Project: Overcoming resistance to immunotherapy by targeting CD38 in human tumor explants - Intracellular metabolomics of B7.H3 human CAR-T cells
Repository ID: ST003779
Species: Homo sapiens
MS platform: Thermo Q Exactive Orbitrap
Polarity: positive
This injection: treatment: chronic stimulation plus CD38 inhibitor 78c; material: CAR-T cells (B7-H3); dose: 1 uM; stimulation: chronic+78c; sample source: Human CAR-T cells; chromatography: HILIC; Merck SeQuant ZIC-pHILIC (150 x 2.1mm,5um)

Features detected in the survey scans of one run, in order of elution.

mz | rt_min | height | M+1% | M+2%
211.012 | 6.99 | 5.9e5 | - | -
276.119 | 6.99 | 5.0e5 | - | -
190.082 | 7.01 | 4.9e5 | - | -
241.118 | 7.01 | 4.7e5 | - | -
236.064 | 7.01 | 3.9e5 | - | -
167.049 | 7.01 | 2.7e5 | - | -
129.102 | 7.01 | 2.5e5 | - | -
166.061 | 7.01 | 2.4e5 | - | -
132.095 | 7.03 | 3.3e5 | - | -
206.078 | 7.03 | 2.7e5 | - | -
184.145 | 7.03 | 2.7e5 | - | -
181.029 | 7.05 | 7.4e5 | - | -
328.160 | 7.05 | 5.4e5 | - | -
260.124 | 7.07 | 7.9e5 | - | -
186.124 | 7.07 | 2.5e5 | - | -
296.149 | 7.07 | 2.5e5 | - | -
101.107 | 7.07 | 2.4e5 | - | -
292.114 | 7.09 | 1.0e6 | - | -
196.004 | 7.09 | 6.1e5 | - | -
165.051 | 7.11 | 2.0e6 | - | -
331.064 | 7.11 | 9.9e5 | - | -
339.130 | 7.11 | 9.1e5 | 18 | -
104.992 | 7.11 | 4.1e5 | - | -
299.118 | 7.11 | 3.8e5 | - | -
239.107 | 7.11 | 3.0e5 | - | -
201.040 | 7.13 | 1.3e6 | 12 | -
280.139 | 7.13 | 8.9e5 | - | -
319.051 | 7.13 | 6.5e5 | - | -
312.120 | 7.13 | 4.4e5 | - | -
244.129 | 7.13 | 4.3e5 | - | -
267.059 | 7.13 | 3.6e5 | - | -
303.118 | 7.13 | 2.8e5 | - | -
362.146 | 7.13 | 2.7e5 | - | -
340.114 | 7.15 | 2.1e6 | 19 | -
278.075 | 7.15 | 2.1e6 | 16 | -
186.040 | 7.15 | 2.1e6 | 8 | -
130.050 | 7.15 | 1.3e6 | - | -
214.082 | 7.15 | 1.1e6 | - | -
323.087 | 7.15 | 9.8e5 | 20 | -
222.097 | 7.15 | 7.1e5 | - | -
273.072 | 7.15 | 6.9e5 | - | -
274.140 | 7.15 | 6.8e5 | - | -
300.057 | 7.15 | 6.7e5 | - | -
284.134 | 7.15 | 6.6e5 | - | -
467.181 | 7.15 | 5.2e5 | - | -
262.129 | 7.15 | 4.9e5 | - | -
273.108 | 7.15 | 4.4e5 | - | -
227.066 | 7.15 | 4.4e5 | - | -
192.050 | 7.15 | 4.4e5 | - | -
120.061 | 7.15 | 3.8e5 | - | -
314.135 | 7.15 | 3.5e5 | - | -
428.141 | 7.15 | 3.3e5 | - | -
108.068 | 7.15 | 3.3e5 | - | -
328.114 | 7.15 | 3.1e5 | - | -
290.087 | 7.15 | 2.9e5 | - | -
296.088 | 7.15 | 2.7e5 | - | -
242.065 | 7.15 | 2.4e5 | - | -
171.077 | 7.17 | 2.3e6 | 11 | -
220.082 | 7.17 | 1.9e6 | - | -
149.071 | 7.17 | 1.4e6 | - | -
199.072 | 7.17 | 1.4e6 | - | -
353.119 | 7.17 | 1.3e6 | - | -
121.076 | 7.17 | 1.2e6 | - | -
391.087 | 7.17 | 1.2e6 | 10 | -
109.040 | 7.17 | 1.2e6 | - | -
295.115 | 7.17 | 1.1e6 | - | -
289.103 | 7.17 | 1.0e6 | - | -
317.098 | 7.17 | 1.0e6 | - | -
259.092 | 7.17 | 1.0e6 | - | -
172.024 | 7.17 | 9.8e5 | - | -
386.120 | 7.17 | 9.2e5 | - | -
296.098 | 7.17 | 8.8e5 | - | -
316.114 | 7.17 | 7.5e5 | - | -
239.066 | 7.17 | 6.5e5 | - | -
174.076 | 7.17 | 6.2e5 | - | -
224.077 | 7.17 | 5.8e5 | - | -
261.145 | 7.17 | 5.7e5 | - | -
354.103 | 7.17 | 5.6e5 | - | -
297.069 | 7.17 | 5.5e5 | - | -
126.055 | 7.17 | 5.5e5 | - | -
241.082 | 7.17 | 5.1e5 | - | -
298.053 | 7.17 | 5.0e5 | - | -
375.103 | 7.17 | 5.0e5 | - | -
194.066 | 7.17 | 4.6e5 | - | -
272.088 | 7.17 | 4.5e5 | - | -
162.076 | 7.17 | 4.3e5 | - | -
243.098 | 7.17 | 4.2e5 | - | -
341.098 | 7.17 | 3.9e5 | - | -
206.066 | 7.17 | 3.9e5 | - | -
357.093 | 7.17 | 3.7e5 | - | -
248.077 | 7.17 | 3.6e5 | - | -
286.103 | 7.17 | 3.5e5 | - | -
387.104 | 7.17 | 3.5e5 | - | -
193.009 | 7.17 | 3.2e5 | - | -
205.119 | 7.17 | 3.1e5 | - | -
271.092 | 7.17 | 3.0e5 | - | -
313.066 | 7.17 | 2.9e5 | - | -
271.104 | 7.17 | 2.9e5 | - | -
144.066 | 7.17 | 2.9e5 | - | -
296.124 | 7.17 | 2.8e5 | - | -
255.103 | 7.17 | 2.7e5 | - | -
252.097 | 7.17 | 2.5e5 | - | -
228.098 | 7.19 | 1.8e6 | 12 | -
191.103 | 7.19 | 1.5e6 | - | -
195.077 | 7.19 | 1.0e6 | 20 | -
121.040 | 7.19 | 6.5e5 | - | -
238.082 | 7.19 | 5.8e5 | - | -
274.080 | 7.19 | 5.5e5 | - | -
233.066 | 7.19 | 4.3e5 | - | -
182.093 | 7.19 | 4.0e5 | - | -
414.114 | 7.19 | 3.9e5 | - | -
285.119 | 7.19 | 3.6e5 | - | -
306.082 | 7.19 | 3.5e5 | - | -
165.127 | 7.19 | 3.3e5 | - | -
359.109 | 7.19 | 3.2e5 | - | -
244.082 | 7.19 | 3.1e5 | - | -
151.087 | 7.19 | 3.1e5 | - | -
180.077 | 7.19 | 3.0e5 | - | -
298.103 | 7.19 | 2.8e5 | - | -
258.061 | 7.19 | 2.8e5 | - | -
328.077 | 7.19 | 2.8e5 | - | -
113.035 | 7.19 | 2.6e5 | - | -
107.061 | 7.19 | 2.5e5 | - | -
297.108 | 7.19 | 2.5e5 | - | -
231.061 | 7.19 | 2.5e5 | - | -
155.045 | 7.19 | 2.5e5 | - | -
123.097 | 7.21 | 1.7e6 | - | -
282.083 | 7.21 | 1.1e6 | - | -
179.043 | 7.21 | 4.6e5 | - | -
279.098 | 7.21 | 4.3e5 | - | -
158.058 | 7.21 | 3.9e5 | - | -
332.078 | 7.21 | 3.7e5 | - | -
297.119 | 7.21 | 3.6e5 | - | -
181.061 | 7.21 | 3.5e5 | - | -
197.056 | 7.21 | 3.4e5 | - | -
189.124 | 7.21 | 3.2e5 | - | -
315.119 | 7.21 | 3.0e5 | - | -
76.088 | 7.21 | 2.9e5 | - | -
236.116 | 7.21 | 2.8e5 | - | -
510.146 | 7.21 | 2.7e5 | - | -
246.061 | 7.21 | 2.4e5 | - | -
313.103 | 7.21 | 2.4e5 | - | -
72.081 | 7.22 | 1.8e6 | - | -
325.064 | 7.22 | 1.0e6 | - | -
120.060 | 7.22 | 9.9e5 | - | -
187.072 | 7.22 | 8.3e5 | - | -
203.067 | 7.22 | 5.7e5 | - | -
187.108 | 7.22 | 4.2e5 | - | -
133.061 | 7.22 | 3.2e5 | - | -
294.082 | 7.22 | 3.0e5 | - | -
205.064 | 7.22 | 2.5e5 | - | -
244.094 | 7.24 | 1.7e6 | - | -
120.062 | 7.24 | 1.6e6 | - | -
260.113 | 7.24 | 9.2e5 | - | -
205.082 | 7.24 | 8.5e5 | - | -
358.197 | 7.24 | 6.3e5 | - | -
120.072 | 7.24 | 5.0e5 | - | -
154.098 | 7.24 | 4.4e5 | - | -
74.060 | 7.24 | 4.4e5 | - | -
156.102 | 7.24 | 4.4e5 | - | -
161.092 | 7.24 | 4.3e5 | - | -
284.099 | 7.24 | 3.1e5 | - | -
257.149 | 7.26 | 2.6e5 | - | -
85.029 | 7.28 | 1.8e6 | - | -
224.039 | 7.28 | 1.2e6 | - | -
183.077 | 7.28 | 1.0e6 | - | -
128.034 | 7.28 | 6.1e5 | - | -
308.124 | 7.28 | 2.8e5 | - | -
122.079 | 7.30 | 1.4e6 | - | -
116.066 | 7.30 | 8.3e5 | - | -
187.225 | 7.30 | 7.8e5 | - | -
122.078 | 7.30 | 7.0e5 | - | -
122.120 | 7.30 | 4.2e5 | - | -
130.086 | 7.30 | 3.2e5 | - | -
72.045 | 7.30 | 2.9e5 | - | -
250.119 | 7.30 | 2.6e5 | - | -
116.103 | 7.30 | 2.5e5 | - | -
122.079 | 7.32 | 1.9e6 | - | -
113.071 | 7.32 | 1.2e6 | - | -
198.043 | 7.32 | 5.8e5 | - | -
120.031 | 7.32 | 4.7e5 | - | -
221.113 | 7.32 | 4.0e5 | - | -
177.066 | 7.32 | 3.4e5 | - | -
247.110 | 7.32 | 3.2e5 | - | -
288.119 | 7.32 | 2.5e5 | - | -
90.055 | 7.34 | 1.6e6 | - | -
158.093 | 7.34 | 7.6e5 | - | -
117.068 | 7.34 | 7.1e5 | - | -
157.097 | 7.34 | 6.6e5 | - | -
146.062 | 7.34 | 3.9e5 | - | -
294.133 | 7.34 | 2.9e5 | - | -
120.102 | 7.34 | 2.8e5 | - | -
120.078 | 7.34 | 2.4e5 | - | -
74.072 | 7.34 | 2.4e5 | - | -
121.088 | 7.36 | 2.1e6 | - | -
124.089 | 7.36 | 1.3e6 | - | -
163.111 | 7.36 | 9.1e5 | - | -
174.149 | 7.36 | 2.5e5 | - | -
160.097 | 7.38 | 6.7e5 | - | -
161.056 | 7.38 | 3.2e5 | - | -
122.088 | 7.40 | 1.9e6 | - | -
333.172 | 7.40 | 5.9e5 | - | -
122.093 | 7.40 | 4.5e5 | - | -
122.092 | 7.40 | 4.1e5 | - | -
116.078 | 7.40 | 2.7e5 | - | -
122.089 | 7.42 | 2.2e6 | 16 | -
116.075 | 7.42 | 1.4e6 | - | -
116.074 | 7.42 | 1.2e6 | - | -
203.139 | 7.42 | 5.6e5 | - | -
117.068 | 7.42 | 5.5e5 | - | -
122.099 | 7.42 | 4.5e5 | - | -
74.072 | 7.42 | 3.6e5 | - | -
116.085 | 7.42 | 3.0e5 | - | -
122.121 | 7.44 | 7.0e5 | - | -
116.105 | 7.44 | 4.6e5 | - | -
327.158 | 7.44 | 3.8e5 | - | -
241.155 | 7.46 | 2.3e6 | 14 | -
258.080 | 7.46 | 8.0e5 | - | -
381.137 | 7.46 | 7.4e5 | - | -
208.075 | 7.46 | 3.9e5 | - | -
123.089 | 7.46 | 3.4e5 | - | -
295.033 | 7.46 | 3.1e5 | - | -
372.140 | 7.46 | 3.1e5 | - | -
324.092 | 7.46 | 2.8e5 | - | -
137.082 | 7.46 | 2.6e5 | - | -
184.061 | 7.48 | 2.2e6 | 10 | -
253.046 | 7.48 | 3.0e5 | - | -
145.100 | 7.49 | 2.3e6 | - | -
104.107 | 7.49 | 5.8e5 | - | -
378.154 | 7.49 | 4.0e5 | - | -
169.134 | 7.49 | 3.8e5 | - | -
211.072 | 7.51 | 1.3e6 | 15 | -
202.071 | 7.51 | 1.1e6 | 16 | -
378.139 | 7.51 | 9.5e5 | 17 | -
142.134 | 7.51 | 4.8e5 | - | -
112.112 | 7.51 | 4.1e5 | - | -
279.059 | 7.53 | 2.4e6 | 15 | -
384.153 | 7.53 | 1.4e6 | 15 | -
307.040 | 7.53 | 3.2e5 | - | -
170.129 | 7.55 | 2.0e6 | - | -
322.103 | 7.55 | 1.4e6 | 14 | -
382.134 | 7.55 | 1.1e6 | 20 | -
269.074 | 7.55 | 8.8e5 | - | -
192.087 | 7.55 | 6.1e5 | - | -
189.124 | 7.55 | 4.0e5 | - | -
351.066 | 7.55 | 2.9e5 | - | -
248.090 | 7.55 | 2.7e5 | - | -
367.050 | 7.57 | 1.7e6 | - | -
124.087 | 7.57 | 1.5e6 | - | -
148.087 | 7.57 | 9.9e5 | - | -
150.103 | 7.57 | 7.0e5 | - | -
289.073 | 7.57 | 6.5e5 | - | -
246.061 | 7.57 | 6.4e5 | - | -
113.035 | 7.57 | 5.2e5 | - | -
167.105 | 7.57 | 4.4e5 | - | -
349.039 | 7.57 | 3.6e5 | - | -
193.061 | 7.57 | 3.2e5 | - | -
203.220 | 7.57 | 2.6e5 | - | -
123.079 | 7.59 | 8.7e5 | - | -
122.072 | 7.59 | 4.5e5 | - | -
192.098 | 7.59 | 4.1e5 | - | -
191.111 | 7.59 | 3.8e5 | - | -
786.163 | 7.59 | 3.4e5 | - | -
123.044 | 7.61 | 1.6e6 | 10 | -
169.061 | 7.61 | 1.4e6 | - | -
150.076 | 7.61 | 6.2e5 | - | -
227.055 | 7.61 | 5.9e5 | - | -
194.093 | 7.61 | 3.9e5 | - | -
129.064 | 7.61 | 3.3e5 | - | -
209.045 | 7.61 | 2.7e5 | - | -
155.071 | 7.61 | 2.6e5 | - | -
138.103 | 7.61 | 2.5e5 | - | -
454.178 | 7.63 | 2.4e6 | - | -
173.082 | 7.63 | 1.2e6 | - | -
144.096 | 7.63 | 1.1e6 | - | -
119.049 | 7.63 | 8.9e5 | - | -
147.044 | 7.63 | 8.7e5 | - | -
236.072 | 7.63 | 5.3e5 | - | -
444.151 | 7.63 | 5.0e5 | - | -
261.061 | 7.63 | 4.8e5 | - | -
366.053 | 7.63 | 4.1e5 | - | -
101.069 | 7.63 | 3.8e5 | - | -
389.032 | 7.63 | 3.0e5 | - | -
149.045 | 7.63 | 2.7e5 | - | -
229.155 | 7.65 | 1.4e6 | - | -
230.066 | 7.65 | 7.5e5 | - | -
129.092 | 7.65 | 6.1e5 | - | -
233.135 | 7.65 | 4.4e5 | - | -
206.090 | 7.65 | 4.1e5 | - | -
255.982 | 7.65 | 4.0e5 | - | -
308.134 | 7.65 | 2.9e5 | - | -
263.061 | 7.65 | 2.8e5 | - | -
164.082 | 7.65 | 2.4e5 | - | -
194.113 | 7.67 | 5.2e5 | - | -
301.053 | 7.67 | 4.2e5 | - | -
197.045 | 7.67 | 4.2e5 | - | -
145.087 | 7.67 | 2.7e5 | - | -
366.140 | 7.69 | 5.5e5 | - | -
286.062 | 7.69 | 4.7e5 | - | -
319.063 | 7.69 | 4.6e5 | - | -
455.181 | 7.69 | 4.4e5 | - | -
279.071 | 7.69 | 3.6e5 | - | -
285.071 | 7.69 | 3.6e5 | - | -
187.144 | 7.69 | 3.5e5 | - | -
137.071 | 7.71 | 1.6e6 | - | -
155.082 | 7.71 | 1.4e6 | 12 | -
194.085 | 7.71 | 1.2e6 | 13 | -
168.069 | 7.71 | 1.0e6 | - | -
146.081 | 7.71 | 6.3e5 | - | -
128.071 | 7.71 | 6.3e5 | - | -
203.122 | 7.71 | 5.8e5 | - | -
190.051 | 7.71 | 4.3e5 | - | -
207.124 | 7.71 | 4.0e5 | - | -
326.085 | 7.71 | 2.7e5 | - | -
153.066 | 7.73 | 9.0e5 | - | -
118.065 | 7.73 | 5.2e5 | - | -
344.134 | 7.73 | 4.9e5 | - | -
301.032 | 7.75 | 3.8e5 | - | -
139.018 | 7.75 | 2.4e5 | - | -
240.098 | 7.75 | 2.4e5 | - | -
308.088 | 7.77 | 4.4e5 | - | -
200.103 | 7.77 | 4.0e5 | - | -
212.085 | 7.77 | 2.9e5 | - | -
172.060 | 7.78 | 6.7e5 | - | -
230.027 | 7.78 | 3.1e5 | - | -
328.124 | 7.80 | 5.0e5 | - | -
154.057 | 7.80 | 3.4e5 | - | -
153.114 | 7.80 | 3.3e5 | - | -
206.102 | 7.82 | 1.9e6 | 9 | 8
200.056 | 7.82 | 6.4e5 | - | -
201.040 | 7.82 | 2.7e5 | - | -
237.018 | 7.82 | 2.5e5 | - | -
201.051 | 7.84 | 9.4e5 | - | -
163.110 | 7.84 | 9.2e5 | - | -
102.091 | 7.84 | 3.2e5 | - | -
250.051 | 7.86 | 5.6e5 | - | -
302.135 | 7.86 | 3.6e5 | - | -
294.082 | 7.86 | 3.4e5 | - | -
257.027 | 7.88 | 1.0e6 | - | -
191.103 | 7.88 | 8.6e5 | - | -
274.140 | 7.88 | 5.2e5 | - | -
231.061 | 7.88 | 3.5e5 | - | -
162.124 | 7.90 | 5.0e5 | - | -
377.119 | 7.90 | 3.1e5 | - | -
141.066 | 7.92 | 1.3e6 | - | -
379.121 | 7.92 | 3.4e5 | - | -
263.124 | 7.92 | 3.0e5 | - | -
390.103 | 7.92 | 2.6e5 | - | -
306.082 | 7.94 | 2.8e5 | - | -
209.060 | 7.96 | 5.7e5 | - | -
262.129 | 7.96 | 2.4e5 | - | -
261.121 | 7.98 | 4.7e5 | - | -
274.088 | 7.98 | 2.8e5 | - | -
277.089 | 8.00 | 5.0e5 | - | -
202.071 | 8.02 | 1.2e6 | 12 | -
222.097 | 8.02 | 8.0e5 | - | -
319.113 | 8.02 | 2.9e5 | - | -
296.085 | 8.02 | 2.9e5 | - | -
216.098 | 8.02 | 2.8e5 | - | -
254.114 | 8.02 | 2.8e5 | - | -
276.196 | 8.02 | 2.7e5 | - | -
172.116 | 8.04 | 6.3e5 | - | -
273.119 | 8.04 | 5.0e5 | - | -
207.098 | 8.04 | 4.9e5 | - | -
449.040 | 8.04 | 4.6e5 | - | -
277.041 | 8.04 | 4.3e5 | - | -
318.130 | 8.04 | 4.0e5 | - | -
275.101 | 8.04 | 3.7e5 | - | -
218.114 | 8.04 | 3.1e5 | - | -
304.150 | 8.04 | 3.0e5 | - | -
176.111 | 8.04 | 2.8e5 | - | -
186.040 | 8.04 | 2.7e5 | - | -
296.072 | 8.04 | 2.5e5 | - | -
169.097 | 8.04 | 2.5e5 | - | -
292.114 | 8.05 | 7.3e5 | - | -
351.044 | 8.07 | 5.8e5 | - | -
248.124 | 8.07 | 5.2e5 | - | -
240.108 | 8.07 | 4.3e5 | - | -
236.064 | 8.07 | 2.7e5 | - | -
173.056 | 8.09 | 1.8e6 | 7 | -
329.062 | 8.09 | 1.6e6 | 12 | -
124.087 | 8.09 | 1.5e6 | - | -
233.113 | 8.09 | 1.4e6 | - | -
194.118 | 8.09 | 9.1e5 | - | -
276.119 | 8.09 | 8.8e5 | - | -
152.047 | 8.09 | 7.8e5 | - | -
211.012 | 8.09 | 6.5e5 | - | -
146.165 | 8.09 | 6.5e5 | - | -
212.104 | 8.09 | 5.5e5 | - | -
251.988 | 8.09 | 4.7e5 | - | -
178.123 | 8.09 | 3.9e5 | - | -
337.114 | 8.09 | 2.9e5 | - | -
285.119 | 8.09 | 2.8e5 | - | -
188.053 | 8.09 | 2.8e5 | - | -
380.148 | 8.09 | 2.4e5 | - | -
358.125 | 8.11 | 1.1e6 | 16 | -
86.060 | 8.11 | 6.9e5 | - | -
385.128 | 8.11 | 6.2e5 | - | -
220.101 | 8.11 | 5.8e5 | - | -
192.087 | 8.13 | 6.5e5 | - | -
